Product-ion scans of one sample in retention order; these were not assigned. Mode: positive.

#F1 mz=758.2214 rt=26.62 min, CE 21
758.2211 100
299.0617 34
359.0287 17
429.0887 17
281.0504 14
355.0702 13
415.0364 12
503.1093 12
167.0556 9
221.0846 8
239.0951 7
149.0449 7
184.0735 6
225.0425 4
344.9766 4
341.0176 3
285.0095 3
357.3129 3
664.5601 3
88.8863 3
397.6701 3
684.9828 3
388.1868 2
181.9099 2

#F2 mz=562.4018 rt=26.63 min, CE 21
88.1120 100
562.4034 16
389.4474 6
158.9634 6
98.1352 6
403.2459 5

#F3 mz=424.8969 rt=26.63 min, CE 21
158.9640 100
239.1488 49
424.8963 44
365.1925 42
288.9224 22
89.0598 18
162.8034 16
407.3357 15
369.3756 15
66.0525 14
165.8224 13
272.0271 12

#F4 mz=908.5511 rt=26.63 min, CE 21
908.5527 100
105.0700 19
133.0858 17
355.0709 14
202.0896 13
329.1899 11
149.0942 10
608.4250 10
636.4850 10
587.9572 10
124.0374 10
283.0498 10
841.5432 10
465.5650 9
95.1074 9
399.8643 9
120.1420 9

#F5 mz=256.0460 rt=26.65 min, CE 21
256.0460 100
194.0094 56
88.0756 16

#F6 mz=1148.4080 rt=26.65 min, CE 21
250.7260 100
845.9620 97
288.2002 84
230.2236 80
403.7171 79

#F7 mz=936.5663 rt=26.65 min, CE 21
936.5682 100
133.0861 25
105.0698 18
202.0898 13
157.0278 9
726.3380 9
300.6914 9
159.0553 8
493.2937 8
225.1279 8
470.2496 8
520.2164 7

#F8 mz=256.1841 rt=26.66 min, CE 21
256.1842 100
194.0093 11
203.0850 3
88.0757 3

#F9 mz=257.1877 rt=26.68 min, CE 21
257.1877 100
195.0120 9

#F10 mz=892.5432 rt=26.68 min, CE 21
892.5408 100
105.0700 13
133.0861 10
792.1433 10
860.0359 10
166.8303 9
455.7407 9
225.1269 8
317.8542 8
108.9196 8
97.1277 7
118.9690 7

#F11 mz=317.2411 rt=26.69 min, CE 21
102.1277 100
317.2452 18
299.1627 16
226.1440 12
76.8796 11
102.0614 11
90.9216 11
300.7035 11
312.6788 10

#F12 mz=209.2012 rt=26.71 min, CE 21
209.2011 100
149.0233 3
191.1790 1
167.0344 1
135.0806 1

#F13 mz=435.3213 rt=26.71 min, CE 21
78.9310 100
168.0856 96
54.9246 93
245.1280 85
157.9936 84

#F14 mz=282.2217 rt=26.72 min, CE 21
282.2217 100
203.0851 23
172.0983 6
107.9742 4
101.9109 4
228.1353 4
79.0343 4
175.7837 4

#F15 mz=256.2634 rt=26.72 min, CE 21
256.2632 100
194.0096 1

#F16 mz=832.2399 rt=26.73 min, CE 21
832.2351 100
355.0698 63
299.0619 19
281.0514 14
221.0845 13
415.0361 13
149.0449 10
239.0954 9
359.0278 9
503.1060 9
429.0885 8
254.8009 7
104.0025 6
182.1324 6
280.7420 6
341.0189 6
384.8386 6
243.9541 6
310.9138 6
132.9717 5
343.6701 5
110.9976 5
98.9349 5

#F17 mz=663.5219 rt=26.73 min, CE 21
495.2682 100
551.3278 100
607.3920 94
513.6833 25
495.3038 24
183.8980 20
389.8224 19
284.3470 19

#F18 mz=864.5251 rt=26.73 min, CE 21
864.5254 100
133.0859 15
105.0700 14
639.3738 6
737.2885 6
848.3457 6
777.8450 5
451.5441 5
322.7125 5
329.1877 5

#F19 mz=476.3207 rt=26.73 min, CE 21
74.0965 100
364.1759 87
158.9641 51
363.1732 25
420.2379 23
272.1091 16
377.2077 15
56.0672 13

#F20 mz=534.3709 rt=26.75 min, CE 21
534.3719 100
60.0808 71
117.9706 9
482.5667 9

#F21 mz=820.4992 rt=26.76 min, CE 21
820.4992 100
89.0598 15
105.0699 14
133.0860 11
329.1884 7
447.0257 6
177.1121 6
595.3491 6
93.0976 6
115.1198 6
690.9395 5
501.5511 5
111.8457 5
562.3995 5
551.0806 5
376.3921 5
395.9372 5
405.8647 5

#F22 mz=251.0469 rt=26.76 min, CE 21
251.0468 100
223.0755 3
153.0698 2
217.9035 2
133.0285 2
127.9560 2
127.1671 1
103.0523 1

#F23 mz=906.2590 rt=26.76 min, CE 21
906.2621 100
429.0892 33
355.0707 32
285.0103 21
835.9702 21
133.1640 20
219.7497 19
228.0882 18

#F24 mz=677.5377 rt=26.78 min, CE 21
102.1279 100
550.4439 97
274.7787 94
89.8932 94
652.5300 93
144.0771 91
214.0054 86

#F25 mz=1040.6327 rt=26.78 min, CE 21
1040.6299 100
203.0852 59
133.0861 21
341.2906 11

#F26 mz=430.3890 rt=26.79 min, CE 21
430.3890 100
311.2942 50
158.9640 44
98.9843 7
64.9775 6
60.0809 5
233.1873 5
204.8664 4
174.7992 4
107.0436 4
62.9834 4
55.0811 4
295.7074 3

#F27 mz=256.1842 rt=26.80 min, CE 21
256.1844 100
194.0091 8
88.0758 7

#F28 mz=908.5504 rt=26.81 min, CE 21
908.5524 100
105.0699 23
133.0861 18
329.1892 8
190.1389 7
727.3664 7
264.3164 6
108.9380 6
225.1267 6

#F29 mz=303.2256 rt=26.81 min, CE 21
102.1277 100
237.1341 35
219.1237 20
244.9021 15
166.8023 14

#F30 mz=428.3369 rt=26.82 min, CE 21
336.3258 100
428.3367 87
359.0284 60
319.2989 51
382.3321 49
131.0580 44
309.6774 36
356.7048 36
88.0430 34
171.9791 33
79.9125 32

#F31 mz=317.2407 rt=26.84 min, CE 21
102.1278 100
203.0850 85
299.1620 27
291.2314 16
134.0303 15
239.7443 15

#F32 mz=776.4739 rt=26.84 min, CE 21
776.4732 100
133.0861 23
105.0700 13
89.0596 12
551.3216 10
238.1332 8
336.2830 8
373.2151 8
149.9066 8
137.9620 8
254.8864 8
285.7807 7
122.9381 7
262.7879 7
248.0385 6

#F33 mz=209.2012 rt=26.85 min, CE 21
209.2011 100
149.0232 4
135.0805 1

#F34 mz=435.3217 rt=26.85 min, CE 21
239.1486 100
98.9842 98
67.9420 80
77.9431 80
344.7082 79

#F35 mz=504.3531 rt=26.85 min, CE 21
102.1276 100
447.1795 18
409.1380 16
68.9867 16

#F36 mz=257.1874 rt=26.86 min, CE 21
257.2668 100
257.1880 6
256.2635 5
257.0493 1

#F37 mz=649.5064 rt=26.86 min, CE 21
202.0899 100
536.4519 71
73.0905 68
116.1179 67
228.1969 66
250.8668 64
375.9285 64
332.7589 62
467.2892 60
231.8079 58
141.0843 58

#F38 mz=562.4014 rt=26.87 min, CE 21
88.1121 100
562.4030 27
158.9644 5
408.1324 5
152.0563 4
526.8356 4
524.5765 4
453.3350 4
82.1072 4
99.1161 4

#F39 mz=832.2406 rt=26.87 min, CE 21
832.2394 100
355.0697 54
203.0854 33
299.0622 19
239.0949 12
359.0286 12
281.0512 11
415.0348 11
149.0450 9
221.0837 8
285.0101 6
563.5747 6
429.0863 6
117.8526 6
293.1205 6
828.1210 5
153.1380 5
259.9700 5
271.7744 5

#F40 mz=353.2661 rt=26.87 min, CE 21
353.2665 100
80.9479 16
72.0266 4
190.9456 4
50.0743 4

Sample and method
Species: Homo sapiens; human cytomegalovirus
Mass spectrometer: Thermo Orbitrap Exploris 240
This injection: method: positive mode, reversed phase C18; material: cultured primary fibroblast cells; treatment: HCMV infection with phosphonoacetic acid; time: 72 hours post infection; dose: 100 ug/mL; strain: primary human foreskin fibroblasts (HFF)
Study: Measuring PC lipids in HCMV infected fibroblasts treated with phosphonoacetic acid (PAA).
